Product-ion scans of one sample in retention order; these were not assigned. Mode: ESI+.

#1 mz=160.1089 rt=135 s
{97.9681, 9.95%}  {100.0731, 21.73%}  {160.1104, 100.00%}

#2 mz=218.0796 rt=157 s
{147.0063, 10.30%}  {153.0921, 2.47%}  {163.0370, 2.06%}  {173.0170, 2.20%}  {177.0317, 2.38%}
{190.0438, 5.68%}  {218.0779, 100.00%}

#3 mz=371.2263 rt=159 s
{87.0412, 14.64%}  {133.0850, 42.50%}  {168.0369, 21.95%}  {193.1378, 15.33%}  {197.1325, 16.03%}
{199.1761, 18.12%}  {199.9137, 14.28%}  {239.1493, 18.12%}  {265.1624, 28.22%}  {283.1747, 11.15%}
{287.9536, 16.38%}  {306.9233, 9.41%}  {312.1146, 10.11%}  {314.8723, 11.50%}  {315.1406, 14.28%}
{324.0183, 18.12%}  {327.2080, 13.59%}  {342.0399, 13.59%}  {353.2375, 20.21%}  {355.0787, 12.19%}
{371.2222, 100.00%}

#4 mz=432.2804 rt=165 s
{133.0895, 45.46%}  {164.0155, 12.61%}  {177.1116, 17.88%}  {193.0513, 14.95%}  {193.1442, 10.85%}
{352.1982, 13.78%}  {363.1512, 7.04%}  {371.2504, 3.23%}  {415.2505, 100.00%}  {415.4466, 11.15%}
{416.2624, 21.12%}  {417.2573, 26.39%}  {417.7372, 4.69%}  {419.4850, 5.28%}  {432.2859, 72.71%}

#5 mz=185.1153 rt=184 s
{115.9397, 7.90%}  {155.9865, 11.40%}  {158.0815, 10.79%}  {160.9742, 6.23%}  {163.1153, 23.56%}
{167.1056, 5.62%}  {169.0819, 10.49%}  {181.1215, 15.95%}  {185.1147, 100.00%}

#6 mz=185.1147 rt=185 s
{144.0775, 13.09%}  {146.9603, 11.13%}  {163.1183, 24.02%}  {181.1261, 8.98%}  {185.1149, 100.00%}

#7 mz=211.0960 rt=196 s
{151.0365, 10.23%}  {168.0733, 8.56%}  {171.0635, 10.64%}  {193.1034, 3.76%}  {193.2176, 5.64%}
{211.0935, 100.00%}

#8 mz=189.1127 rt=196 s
{91.0587, 15.49%}  {97.1026, 25.59%}  {108.0824, 15.49%}  {125.1013, 12.92%}  {153.0947, 9.39%}
{171.1008, 13.61%}  {189.1098, 100.00%}

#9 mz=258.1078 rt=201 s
{117.0004, 7.01%}  {179.1123, 3.50%}  {194.9871, 5.11%}  {198.1515, 5.51%}  {211.1143, 5.00%}
{217.9680, 5.21%}  {242.1702, 6.21%}  {258.1105, 100.00%}

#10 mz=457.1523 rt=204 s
{109.0313, 15.36%}  {115.0425, 33.13%}  {116.0476, 21.69%}  {133.0553, 34.33%}  {137.0960, 14.76%}
{145.0440, 30.13%}  {162.1294, 18.37%}  {163.0592, 63.57%}  {191.1501, 22.89%}  {199.0940, 13.26%}
{223.0562, 11.75%}  {241.0720, 18.98%}  {251.9635, 13.85%}  {255.0747, 14.45%}  {277.0934, 11.15%}
{289.0898, 12.95%}  {295.1049, 100.00%}  {296.1089, 40.67%}  {325.1132, 21.69%}  {362.0125, 12.05%}
{413.0226, 11.44%}  {433.3417, 12.05%}

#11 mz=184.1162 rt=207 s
{116.9704, 14.43%}  {125.0321, 17.63%}  {143.0875, 15.71%}  {155.1144, 23.40%}  {159.9657, 19.23%}
{161.0967, 38.79%}  {161.9707, 22.75%}  {179.1140, 13.15%}  {184.1149, 100.00%}

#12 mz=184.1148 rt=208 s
{143.0852, 19.07%}  {145.1039, 9.09%}  {161.0997, 100.00%}  {161.9670, 4.40%}  {162.1062, 13.49%}
{179.1154, 12.90%}  {181.1311, 13.49%}  {184.1150, 80.96%}

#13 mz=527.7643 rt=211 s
{97.0304, 7.41%}  {115.0397, 12.05%}  {145.0484, 8.08%}  {161.1345, 10.93%}  {163.0586, 23.35%}
{211.0554, 7.34%}  {253.0737, 6.96%}  {255.2106, 18.41%}  {256.2120, 11.08%}  {259.0793, 9.58%}
{273.2245, 8.83%}  {275.2312, 7.64%}  {295.1066, 29.42%}  {296.1123, 9.13%}  {297.1237, 7.11%}
{325.1174, 12.05%}  {396.3247, 6.96%}  {414.3346, 45.14%}  {415.3450, 19.91%}  {457.2054, 7.93%}
{479.1359, 14.37%}  {527.7642, 100.00%}

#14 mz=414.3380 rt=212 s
{161.1364, 14.23%}  {171.0278, 8.14%}  {179.0176, 11.83%}  {182.0325, 9.80%}  {201.1141, 7.39%}
{213.1679, 7.03%}  {235.1452, 10.91%}  {269.1362, 3.33%}  {273.2255, 2.96%}  {329.1111, 9.06%}
{346.8864, 4.25%}  {350.1620, 6.47%}  {355.1185, 7.21%}  {361.2640, 5.91%}  {380.1669, 4.62%}
{414.3353, 100.00%}

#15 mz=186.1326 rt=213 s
{93.0351, 12.72%}  {107.0850, 15.71%}  {128.9473, 15.47%}  {136.9514, 17.96%}  {151.1146, 13.72%}
{163.1138, 100.00%}  {164.1118, 10.72%}  {169.1123, 11.97%}  {181.1233, 52.39%}  {181.9474, 26.68%}

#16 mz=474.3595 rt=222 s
{115.0401, 14.37%}  {159.1201, 15.91%}  {161.1318, 17.74%}  {173.1321, 19.87%}  {177.0338, 20.80%}
{192.0914, 12.84%}  {203.0992, 20.18%}  {215.1762, 12.23%}  {244.1038, 14.37%}  {255.2128, 14.99%}
{273.2213, 15.60%}  {274.2293, 23.55%}  {305.1846, 14.99%}  {318.9652, 11.01%}  {322.8575, 23.55%}
{387.0463, 18.04%}  {395.8874, 11.32%}  {414.3498, 84.42%}  {415.3409, 55.03%}  {416.3471, 18.96%}
{455.0801, 11.62%}  {474.3624, 100.00%}

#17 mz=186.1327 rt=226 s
{83.0810, 8.76%}  {93.0360, 9.83%}  {95.0159, 9.22%}  {117.9800, 5.38%}  {127.0976, 15.05%}
{161.1022, 6.30%}  {163.1160, 100.00%}  {164.1189, 35.33%}  {181.1246, 33.64%}  {181.9568, 6.14%}
{186.1310, 40.55%}

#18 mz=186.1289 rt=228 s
{89.0398, 11.61%}  {93.0363, 6.11%}  {95.0160, 10.59%}  {107.0526, 11.41%}  {127.0912, 9.57%}
{145.1042, 9.57%}  {162.0060, 6.93%}  {162.2021, 7.54%}  {163.1150, 100.00%}  {164.1181, 15.69%}
{181.1269, 24.44%}  {182.1299, 17.92%}  {186.1300, 78.61%}

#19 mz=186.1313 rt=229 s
{93.0394, 8.41%}  {127.0922, 9.48%}  {145.0999, 16.46%}  {161.0965, 8.41%}  {163.1160, 67.63%}
{164.1128, 9.48%}  {181.1259, 75.83%}  {181.9506, 6.44%}  {182.1285, 12.70%}  {186.1328, 100.00%}

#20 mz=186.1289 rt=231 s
{79.0186, 5.95%}  {85.1028, 9.06%}  {93.0356, 6.63%}  {102.0383, 9.06%}  {113.0282, 2.98%}
{117.9832, 11.64%}  {127.0935, 5.41%}  {145.1039, 11.36%}  {163.1138, 100.00%}  {180.0154, 7.85%}
{181.1228, 33.42%}  {186.1306, 62.11%}

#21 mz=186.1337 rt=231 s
{95.0142, 6.34%}  {127.0994, 12.39%}  {142.0014, 9.66%}  {145.1021, 11.67%}  {153.9590, 4.32%}
{163.1158, 100.00%}  {165.1150, 9.37%}  {181.1259, 37.89%}  {186.1324, 85.60%}

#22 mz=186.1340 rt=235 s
{87.0235, 7.29%}  {89.0412, 7.84%}  {93.0377, 6.74%}  {99.0619, 8.67%}  {127.0942, 11.97%}
{128.0925, 6.05%}  {145.1031, 8.80%}  {160.1138, 9.77%}  {161.0893, 2.06%}  {162.0126, 5.09%}
{162.8813, 3.30%}  {163.1136, 100.00%}  {164.0512, 7.15%}  {164.1146, 6.88%}  {177.0116, 6.60%}
{179.1182, 10.59%}  {180.0185, 5.09%}  {181.1296, 38.23%}  {181.9470, 5.78%}  {182.1289, 8.80%}
{186.1302, 98.10%}

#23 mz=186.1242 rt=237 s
{127.0928, 19.78%}  {145.1010, 17.57%}  {163.1146, 100.00%}  {164.1173, 11.16%}  {181.1264, 47.51%}
{181.9499, 8.29%}  {182.1294, 4.75%}  {184.1362, 5.19%}

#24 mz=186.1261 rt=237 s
{75.0295, 5.75%}  {93.0364, 5.55%}  {95.0148, 7.74%}  {107.0534, 7.84%}  {111.0632, 6.95%}
{129.0895, 4.46%}  {145.1040, 10.71%}  {145.1239, 5.55%}  {146.1065, 4.86%}  {163.1150, 100.00%}
{164.1180, 20.84%}  {181.1247, 25.59%}  {183.1255, 7.54%}

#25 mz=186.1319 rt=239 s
{101.0481, 8.00%}  {116.0518, 10.00%}  {120.9807, 8.50%}  {127.0872, 3.83%}  {145.1049, 31.32%}
{147.0841, 13.67%}  {163.1162, 100.00%}  {164.1226, 29.32%}  {171.1071, 5.50%}  {181.1261, 41.82%}
{182.1269, 16.83%}  {186.1293, 89.50%}

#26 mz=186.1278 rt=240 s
{125.0300, 6.45%}  {127.0988, 16.13%}  {128.0959, 8.80%}  {131.0497, 8.36%}  {135.0780, 9.68%}
{145.1049, 20.83%}  {161.9839, 7.48%}  {163.1143, 100.00%}  {164.1188, 20.09%}  {177.0199, 5.57%}
{181.1281, 43.12%}  {182.1265, 18.32%}  {183.0480, 3.67%}  {186.1313, 81.69%}

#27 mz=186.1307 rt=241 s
{79.0211, 8.03%}  {102.0742, 2.49%}  {107.0530, 5.09%}  {127.0937, 13.81%}  {128.9494, 3.62%}
{139.9968, 6.79%}  {143.0042, 6.68%}  {145.1043, 10.86%}  {163.1158, 97.07%}  {164.1175, 18.66%}
{174.0764, 13.12%}  {177.0157, 4.86%}  {181.1268, 27.49%}  {182.1262, 4.64%}  {182.8994, 2.26%}
{186.1308, 100.00%}

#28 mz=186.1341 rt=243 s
{99.0679, 6.57%}  {107.0481, 6.69%}  {117.0738, 8.01%}  {127.0953, 29.15%}  {145.1014, 7.65%}
{163.1140, 100.00%}  {164.1142, 9.80%}  {181.1244, 29.64%}  {182.1297, 9.56%}  {186.1306, 94.04%}

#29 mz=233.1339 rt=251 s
{105.0675, 24.09%}  {192.0989, 96.34%}  {192.9426, 55.58%}  {217.1142, 100.00%}  {217.1361, 94.49%}

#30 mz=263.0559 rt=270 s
{126.0273, 2.50%}  {137.1373, 14.17%}  {187.9863, 14.17%}  {192.0800, 10.42%}  {201.1660, 8.75%}
{205.0869, 21.46%}  {216.9716, 8.54%}  {223.0663, 15.62%}  {224.0661, 4.17%}  {225.0362, 9.38%}
{237.0963, 17.08%}  {241.0956, 11.04%}  {263.0576, 100.00%}

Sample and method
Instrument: maXis
Study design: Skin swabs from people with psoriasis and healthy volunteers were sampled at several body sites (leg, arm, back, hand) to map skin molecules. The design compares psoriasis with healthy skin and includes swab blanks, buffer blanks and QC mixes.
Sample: run type: blank
Dataset: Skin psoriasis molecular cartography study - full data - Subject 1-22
